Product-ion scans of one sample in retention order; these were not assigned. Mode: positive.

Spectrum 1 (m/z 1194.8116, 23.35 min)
+++ (> 25 %) | 563.2195	619.2826	675.3461	729.2877	731.4037	785.3479	841.4136	897.4703	953.5361	1194.8085

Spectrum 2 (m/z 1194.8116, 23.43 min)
+++ (> 25 %) | 563.2239	619.2820	675.3529	729.2929	731.4126	785.3401	787.4751	841.4144	897.4724	1194.8071

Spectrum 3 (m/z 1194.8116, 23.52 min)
+++ (> 25 %) | 219.1744	563.2250	675.3512	729.2931	731.4125	785.3479	841.4119	1194.7979
++ (5–25 %) | 619.2814	897.4638

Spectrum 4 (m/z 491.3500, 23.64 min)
+++ (> 25 %) | 109.0999	195.0787	209.0948	211.0747	221.0947	223.0718	224.0819	225.0912	263.1011	267.1001

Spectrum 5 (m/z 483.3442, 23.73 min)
+++ (> 25 %) | 149.0223
++ (5–25 %) | 111.0814	171.0434	197.0588	199.0404	335.3315
+ (≤ 5 %) | 117.0705	158.0644	171.0831	187.0744

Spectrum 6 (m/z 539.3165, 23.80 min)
+++ (> 25 %) | 225.0888	251.1049	265.1190
++ (5–25 %) | 195.0784	199.0727	223.1107	224.0842	237.0892	238.0979	247.1115

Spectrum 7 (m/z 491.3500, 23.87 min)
+++ (> 25 %) | 173.0564	187.0735	195.0790	211.0727	221.0952	223.0760	225.0914	235.1107	237.0875	267.1026

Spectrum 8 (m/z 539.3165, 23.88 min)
+++ (> 25 %) | 187.0735	223.1089	225.0892	251.1057
++ (5–25 %) | 157.0630	208.0860	209.0934	233.0940	238.0976	265.1218

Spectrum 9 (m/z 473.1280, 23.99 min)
+++ (> 25 %) | 429.0650	431.0777	473.1262
++ (5–25 %) | 149.0197	294.0745	305.0646	314.1216	320.0789	395.1034	404.0749

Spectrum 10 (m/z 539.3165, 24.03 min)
+++ (> 25 %) | 187.0739	209.0961	225.0896	238.0972	251.1045	265.1216
++ (5–25 %) | 109.1000	157.0632	250.0992	266.0722

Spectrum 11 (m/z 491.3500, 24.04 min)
+++ (> 25 %) | 109.0998	183.0772	195.0800	221.0952	225.0897	235.1145	237.0901	251.1044	263.1112	267.0953

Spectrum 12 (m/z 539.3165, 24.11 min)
+++ (> 25 %) | 109.1000	187.0726	223.1140	225.0904	237.0889	251.1044
++ (5–25 %) | 208.0875	238.0999	269.0613	448.3263

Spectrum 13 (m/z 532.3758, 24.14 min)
+++ (> 25 %) | 107.0471	109.1022	133.0281	173.0523	223.0709	237.0841	237.1212	247.1078	251.1041	447.3275

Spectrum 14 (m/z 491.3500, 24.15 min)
+++ (> 25 %) | 109.1008	195.0828	207.0780	209.0959	223.0718	225.0854	249.0900	263.1036	267.0952	473.3463

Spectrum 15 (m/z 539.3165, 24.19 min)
+++ (> 25 %) | 109.0993	213.0544	225.0878	238.1000	251.1062	265.1221
++ (5–25 %) | 173.0565	187.0702	209.0940	211.1112

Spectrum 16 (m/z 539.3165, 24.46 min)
+++ (> 25 %) | 157.0612	173.0603	187.0723	197.0945	225.0911	248.1123	251.1036	253.1099	297.0529	310.1934

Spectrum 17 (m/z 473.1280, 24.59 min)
+++ (> 25 %) | 429.0623	431.0800	473.1281
++ (5–25 %) | 395.1027	404.0737	430.0667	440.0708
+ (≤ 5 %) | 182.0751	294.0747	380.0884

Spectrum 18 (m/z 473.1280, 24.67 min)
+++ (> 25 %) | 429.0661	431.0779	473.1275
++ (5–25 %) | 107.0863	130.0625	305.0740	395.0991	404.0762	430.0700	443.0849

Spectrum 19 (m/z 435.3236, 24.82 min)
+++ (> 25 %) | 105.0316	133.0286	173.0582	197.0924	198.0637	207.0788	210.0671	211.0750	221.0931	225.0898

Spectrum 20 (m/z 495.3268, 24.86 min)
+++ (> 25 %) | 227.0515	495.3267
++ (5–25 %) | 195.0790	228.0603	270.0684
+ (≤ 5 %) | 162.1363	184.0347	209.0906	269.0610	271.0666

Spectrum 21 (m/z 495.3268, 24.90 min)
+++ (> 25 %) | 227.0511	270.0695	495.3260
++ (5–25 %) | 149.0552	228.0589	269.0635
+ (≤ 5 %) | 110.1059	209.0912	240.0600	453.2758

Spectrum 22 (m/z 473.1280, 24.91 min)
+++ (> 25 %) | 429.0663	431.0782	473.1277
++ (5–25 %) | 305.0682	395.1019	404.0703	430.0711
+ (≤ 5 %) | 170.9265	319.0638	412.0213

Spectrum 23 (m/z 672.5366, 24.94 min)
+++ (> 25 %) | 121.0626	133.0859	147.0782	177.1216	177.1619	291.2309
++ (5–25 %) | 271.1570	282.2775	299.2618	335.2543

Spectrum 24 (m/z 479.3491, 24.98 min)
+++ (> 25 %) | 100.0763	195.0806	197.0576	211.0739	219.0793	223.0757	224.0828	225.0888	233.0885	251.1031

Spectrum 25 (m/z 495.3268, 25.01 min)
+++ (> 25 %) | 227.0487	270.0682	495.3264
++ (5–25 %) | 171.1163	184.0330	195.0787	249.0880	269.0605
+ (≤ 5 %) | 228.0563	252.0622

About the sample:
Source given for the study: Environmental
MS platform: Agilent 6545 LC/Q-TOF
Run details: treatment: Clofazimine; medium: GAM medium
Study: Drug metabolism by the human gut microbiome
